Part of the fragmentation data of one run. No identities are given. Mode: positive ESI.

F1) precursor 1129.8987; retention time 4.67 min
strong (>30%): 359.295
medium (5-30%): 341.284 360.298 735.592 753.603 754.606
weak (<5%): 323.274 342.286 361.301 699.572 717.580 736.596 755.609

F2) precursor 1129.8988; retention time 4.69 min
strong (>30%): 359.295
medium (5-30%): 341.284 360.298 735.594 753.602 754.607
weak (<5%): 245.227 263.199 323.274 342.286 361.303 736.594 755.609

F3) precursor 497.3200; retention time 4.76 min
strong (>30%): 497.320
medium (5-30%): 89.057 133.085 165.089 177.111
weak (<5%): 85.100 97.099 99.113 107.065 124.079 155.091 166.090 178.115 199.125 210.114 243.152 265.167 323.234 327.200 395.228 459.352 481.332 486.330 494.313 494.816 495.340 495.388 495.426

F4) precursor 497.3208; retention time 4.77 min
strong (>30%): 497.320
medium (5-30%): 133.083
weak (<5%): 85.096 89.057 99.113 111.114 113.130 127.144 165.091 166.089 177.113 188.104 204.069 221.139 232.131 254.146 327.197 395.224 395.738 449.259 481.322 486.836 487.331 494.312 494.836 495.310 495.345 495.387

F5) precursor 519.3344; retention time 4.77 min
strong (>30%): 517.371 519.334
weak (<5%): 89.056 133.084 177.110 221.140 516.319 516.852

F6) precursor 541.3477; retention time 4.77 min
strong (>30%): 541.345
weak (<5%): 85.096 87.038 89.058 101.121 124.078 133.084 144.073 166.091 177.112 188.100 199.132 221.138 232.130 257.247 258.242 345.246 419.222 439.251 530.357 530.856 531.862 538.342 538.871 539.331 539.372 539.410 539.480

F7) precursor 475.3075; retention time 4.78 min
strong (>30%): 473.345 475.307
medium (5-30%): 89.057 165.088
weak (<5%): 85.096 133.084 177.115 472.297 472.799

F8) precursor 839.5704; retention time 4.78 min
strong (>30%): 839.571
weak (<5%): 133.084 818.591 835.616 836.622 837.424 837.561

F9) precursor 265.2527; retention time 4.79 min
strong (>30%): 121.098 247.245 265.254
medium (5-30%): 81.069 84.082 95.079 97.099 109.090 135.115 137.134 149.129 154.980 163.141 177.177 183.174 188.993 191.179 195.177 247.128 249.220 259.136

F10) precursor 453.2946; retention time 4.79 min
strong (>30%): 453.294
medium (5-30%): 89.056 133.083
weak (<5%): 85.096 100.992 102.063 114.132 124.078 127.143 141.157 144.079 151.068 166.093 177.112 188.101 199.123 221.138 257.253 283.174 351.196 398.118 436.930 441.254 442.319 442.802 450.283 450.787 451.368

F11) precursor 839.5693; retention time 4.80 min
strong (>30%): 839.569
weak (<5%): 835.619 836.625

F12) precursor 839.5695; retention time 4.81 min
strong (>30%): 839.569
weak (<5%): 133.083 835.616 836.625 837.550

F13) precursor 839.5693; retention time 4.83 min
strong (>30%): 839.570
weak (<5%): 133.083 177.111 818.611 835.619 836.618 837.626

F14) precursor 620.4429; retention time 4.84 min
strong (>30%): 620.443
weak (<5%): 477.986 540.004

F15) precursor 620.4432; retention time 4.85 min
strong (>30%): 620.443
weak (<5%): 540.009

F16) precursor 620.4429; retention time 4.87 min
strong (>30%): 620.443
weak (<5%): 540.007

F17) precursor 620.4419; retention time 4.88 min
strong (>30%): 620.443
medium (5-30%): 321.240
weak (<5%): 322.244 540.004

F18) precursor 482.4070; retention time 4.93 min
strong (>30%): 283.174 465.376 482.404
medium (5-30%): 85.097 89.056 127.143 133.083 177.110 227.240 284.178 315.290 466.380
weak (<5%): 111.114 112.121 149.137 157.101 159.116 221.138 239.146 252.181 271.258 315.228 380.412 421.354 467.383 479.304 480.241 480.319

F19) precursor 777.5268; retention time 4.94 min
strong (>30%): 355.282 445.234
medium (5-30%): 356.285 446.238
weak (<5%): 357.290 389.166 398.275 447.235

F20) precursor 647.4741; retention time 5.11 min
strong (>30%): 337.104 647.467
medium (5-30%): 283.280 308.242 338.106 644.587 645.446 645.592
weak (<5%): 117.092 117.993 131.067 210.122 338.078 339.110 348.192 351.267 352.220 365.131 392.283 395.311 419.395 433.250 457.251 461.029 518.799 519.251 547.401 645.007

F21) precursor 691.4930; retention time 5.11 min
strong (>30%): 691.496
medium (5-30%): 102.062 156.977 184.133 236.924 309.260 324.056 338.108 355.276 367.776 367.869 417.207 424.300 427.358 447.524 523.896 610.578 638.455 688.475 689.403 689.464
weak (<5%): 242.931 253.129 357.273 360.226 410.152 522.236 688.914

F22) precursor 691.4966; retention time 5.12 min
strong (>30%): 691.496
medium (5-30%): 331.302 337.092 689.364
weak (<5%): 77.001 133.084 157.124 159.020 175.134 294.221 335.203 341.126 366.141 447.259 485.237 510.165 549.392 581.381 610.697 613.321 647.295 655.442 672.529 673.092 680.911 689.468 689.521 689.609

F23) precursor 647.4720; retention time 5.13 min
strong (>30%): 337.102 647.469
medium (5-30%): 133.094 173.009 174.098 219.034 379.288 585.363 607.922 644.600 645.005 645.109 645.447
weak (<5%): 136.984 177.109 281.174 306.187 325.280 335.219 338.109 351.262 356.251 411.200 492.344 506.297 515.242 627.408 645.363

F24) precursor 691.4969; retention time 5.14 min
strong (>30%): 691.498
medium (5-30%): 689.927
weak (<5%): 166.132 177.110 232.215 233.178 242.293 263.201 326.830 337.099 352.243 354.123 355.263 365.262 366.134 366.770 369.288 415.229 481.375 485.328 514.393 594.441 597.333 671.536 676.418 678.974 689.447 689.510

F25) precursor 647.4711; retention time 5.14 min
strong (>30%): 337.105 647.470
medium (5-30%): 644.588
weak (<5%): 101.056 149.096 177.107 205.052 254.122 257.022 259.088 271.157 306.285 337.059 338.112 349.173 353.216 371.220 420.342 420.788 479.347 497.275 526.027 585.448 627.409 632.386 637.391 645.442 645.589

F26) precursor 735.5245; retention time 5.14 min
strong (>30%): 735.528
medium (5-30%): 89.056 109.023 115.065 118.096 187.145 414.281 679.815 696.323
weak (<5%): 116.076 117.094 201.176 202.170 209.103 227.162 293.106 313.191 334.241 342.120 362.746 405.301 407.298 487.163 655.058 671.082 693.447 714.291 731.940

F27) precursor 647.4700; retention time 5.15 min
strong (>30%): 647.470
medium (5-30%): 337.105 338.104
weak (<5%): 175.121 233.074 233.172 291.183 334.703 336.232 367.137 388.236 391.972 392.307 393.785 396.355 419.196 451.280 493.766 572.337 583.398 602.503 608.202 627.657 632.534 644.518 644.633 645.224 645.398

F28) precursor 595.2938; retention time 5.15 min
strong (>30%): 595.291
medium (5-30%): 120.086 180.098 271.072 285.215 299.244 300.139 300.209 301.160 302.157 355.070 535.267 592.860 593.388
weak (<5%): 99.077 277.219 337.103 368.195 414.294 445.247 447.219 448.231 459.404 513.391 537.427 580.270 592.278 593.440

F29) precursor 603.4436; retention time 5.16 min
strong (>30%): 603.447
medium (5-30%): 221.157
weak (<5%): 111.038 121.100 123.081 145.107 167.105 191.102 227.108 229.127 236.151 261.106 271.257 299.195 307.147 321.240 337.107 360.993 407.001 419.173 433.318 437.307 488.208 536.337 583.437 600.538 601.383 601.431

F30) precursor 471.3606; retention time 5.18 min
strong (>30%): 471.367
medium (5-30%): 453.336 454.349 461.800 469.392
weak (<5%): 133.100 137.006 151.040 155.011 174.964 179.001 209.132 280.139 293.207 295.230 313.254 333.168 338.140 347.181 359.230 383.328 409.338 417.285 425.346 439.335 455.377 469.275 469.328

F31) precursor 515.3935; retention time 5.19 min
strong (>30%): 515.393
medium (5-30%): 185.127 513.388
weak (<5%): 85.098 95.083 110.057 149.053 170.078 210.025 217.039 223.075 237.075 305.173 326.155 341.307 359.282 360.157 392.780 403.348 405.301 413.195 473.432 479.339 505.819 512.307 512.380 513.256 513.341

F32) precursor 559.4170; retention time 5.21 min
strong (>30%): 559.421
medium (5-30%): 538.516 556.512 557.355
weak (<5%): 105.030 135.115 180.979 227.185 238.118 304.087 333.174 338.218 394.292 424.275 429.142 457.366 472.239 494.281 521.289 526.563 529.612 542.640 555.520 556.565 556.977 557.403 557.524 557.843

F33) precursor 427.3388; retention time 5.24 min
strong (>30%): 427.343
medium (5-30%): 425.224 425.268 425.313
weak (<5%): 81.067 123.114 127.145 166.091 213.151 217.158 281.232 287.209 289.250 301.198 309.259 321.283 323.064 345.242 369.760 387.197 387.269 407.331

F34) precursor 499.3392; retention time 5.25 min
strong (>30%): 499.338
medium (5-30%): 80.944 283.180 384.311 433.323 479.439 479.949 497.239 497.357
weak (<5%): 83.085 197.075 222.114 222.204 253.153 289.135 315.181 329.121 370.381 375.314 376.440 416.134 421.301 425.258 443.349 469.360 484.369 496.419 497.277

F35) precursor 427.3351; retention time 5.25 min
strong (>30%): 427.337
medium (5-30%): 165.090 425.303
weak (<5%): 87.039 111.114 133.075 177.189 179.164 183.103 213.150 214.069 215.023 269.186 271.212 299.190 320.001 339.267 345.246 350.331 382.235 389.218 390.822 411.359 412.388 413.345 423.280 425.244 425.387

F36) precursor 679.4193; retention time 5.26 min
strong (>30%): 365.133 679.418
medium (5-30%): 337.105 353.282 366.144 677.393 677.480
weak (<5%): 120.065 171.007 173.136 199.058 237.146 264.241 313.208 337.171 338.114 351.166 353.313 435.317 471.180 519.313 519.348 576.048 579.296 579.548 600.415 619.392 620.374

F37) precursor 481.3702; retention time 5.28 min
strong (>30%): 481.365
medium (5-30%): 131.074 479.336
weak (<5%): 165.068 213.068 216.148 293.139 305.174 305.228 327.273 335.179 353.061 394.035 422.152 435.205 441.291 451.339 451.368 461.379 463.344

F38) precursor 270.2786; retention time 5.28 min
strong (>30%): 270.280
medium (5-30%): 146.965 158.123 158.156 218.916 224.160 265.256

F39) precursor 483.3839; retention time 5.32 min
strong (>30%): 481.369 483.385
medium (5-30%): 481.289
weak (<5%): 149.025 179.017 187.111 216.185 223.078 238.919 280.292 284.122 314.303 410.333 420.122 430.321 438.138 444.802 451.367 453.377 467.358 480.294 481.232

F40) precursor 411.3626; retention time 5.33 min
strong (>30%): 109.097 175.146 177.164 191.179 203.179 205.198 217.202 247.216 297.261 339.307 393.349 409.184
medium (5-30%): 119.083 131.090 140.154 149.136 163.145 189.159 195.170 297.302 323.274 340.657 341.283 367.256 394.355 409.240 409.296 409.376

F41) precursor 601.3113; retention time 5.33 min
strong (>30%): 220.869 233.006 235.166 255.069 259.033 265.166 282.086 296.115 305.192 310.226 315.096 346.188 402.228 412.809 453.297 499.237 500.242 527.226 527.294 528.259 545.263 563.290 576.263 578.310 581.228 598.388 599.363 599.419

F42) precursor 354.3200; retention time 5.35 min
strong (>30%): 331.303 354.320
medium (5-30%): 77.000 78.002 101.038 111.061 117.076 131.096 132.085 135.075 147.079 313.295 314.299 332.307 349.316
weak (<5%): 89.035 95.018 97.045 97.096 118.067 123.113 127.092 129.072 143.090 148.089 154.108 197.105 265.235

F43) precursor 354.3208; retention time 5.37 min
strong (>30%): 313.289 331.303 354.317
medium (5-30%): 75.023 77.004 113.078 116.962 117.070 121.068 127.091 131.089 132.090 139.088 148.072 163.117 193.089 215.184 240.121 245.193 251.195 283.252 293.261 295.281 311.278 314.292 332.308 335.294 352.184

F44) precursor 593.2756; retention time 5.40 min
strong (>30%): 301.156 593.276
medium (5-30%): 108.083 117.091 135.096 167.131 181.117 233.172 279.178 302.145 303.170 312.987 337.234 355.071 371.096 412.276 464.398 466.228 475.261 476.786 497.275 524.823 530.744 575.417 590.652 591.337 591.374 591.443

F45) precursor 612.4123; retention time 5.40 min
strong (>30%): 612.416
medium (5-30%): 117.092 188.100 244.165 315.298 337.104 411.368 437.837 559.921 577.887 592.360 609.202 609.401
weak (<5%): 117.951 180.101 213.119 223.884 305.219 313.201 318.292 338.133 411.153 424.991 524.221 579.359 586.975 587.028 591.089

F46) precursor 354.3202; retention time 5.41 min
strong (>30%): 331.306 354.318
medium (5-30%): 77.001 108.049 121.072 133.089 142.157 146.103 147.085 187.158 197.141 267.251 284.250 289.261 291.049 295.284 313.295 332.312 333.305 335.212 349.311 350.317
weak (<5%): 83.083 95.012 113.074 183.138 260.867 308.986

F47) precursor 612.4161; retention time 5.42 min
strong (>30%): 612.412
medium (5-30%): 331.733 357.062 509.812 533.267 535.227 550.236
weak (<5%): 149.049 163.075 173.060 190.074 226.031 244.160 263.237 277.287 289.059 341.191 344.205 372.256 468.203 469.278 559.458 563.276 564.294 571.938 601.928 609.358 610.357

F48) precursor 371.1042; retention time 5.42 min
strong (>30%): 285.011 355.073
medium (5-30%): 75.039 81.067 133.103 193.161 224.144 265.021 266.994 267.998 277.249 287.006 295.288 299.055 312.313 326.165 331.304 334.347 335.291 337.805 342.767 354.321 356.071 357.076 358.073 369.263 369.303 371.101

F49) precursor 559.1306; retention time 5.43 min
strong (>30%): 559.132
medium (5-30%): 357.063 374.104
weak (<5%): 83.083 177.035 209.077 222.132 223.057 225.061 226.064 251.992 281.050 282.059 287.002 299.076 301.063 301.207 317.257 355.067 356.075 371.105 372.095 373.097 375.088 431.098 454.332 523.243 557.458

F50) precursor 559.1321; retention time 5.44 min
strong (>30%): 559.132
medium (5-30%): 357.066 373.100
weak (<5%): 207.135 209.099 223.065 224.062 225.052 226.049 227.045 245.117 263.201 285.004 287.012 297.101 300.059 300.078 337.235 355.072 358.072 371.110 372.101 374.090 374.115 377.098 541.375 557.277 557.460

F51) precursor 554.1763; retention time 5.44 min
strong (>30%): 223.064 355.070 371.104 372.099 551.623
medium (5-30%): 207.029 224.063 225.044 267.000 281.051 282.060 285.009 286.007 297.084 298.083 299.064 300.059 301.056 355.035 356.075 357.077 357.288 358.076 359.030 373.099 374.107 550.625 551.353

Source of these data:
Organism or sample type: Homo sapiens
Mass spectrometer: maXis
Study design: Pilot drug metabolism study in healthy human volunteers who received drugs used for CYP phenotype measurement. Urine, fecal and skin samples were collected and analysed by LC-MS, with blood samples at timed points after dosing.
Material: feces
Clinical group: healthy
Title: DrugMetabolism
Tags: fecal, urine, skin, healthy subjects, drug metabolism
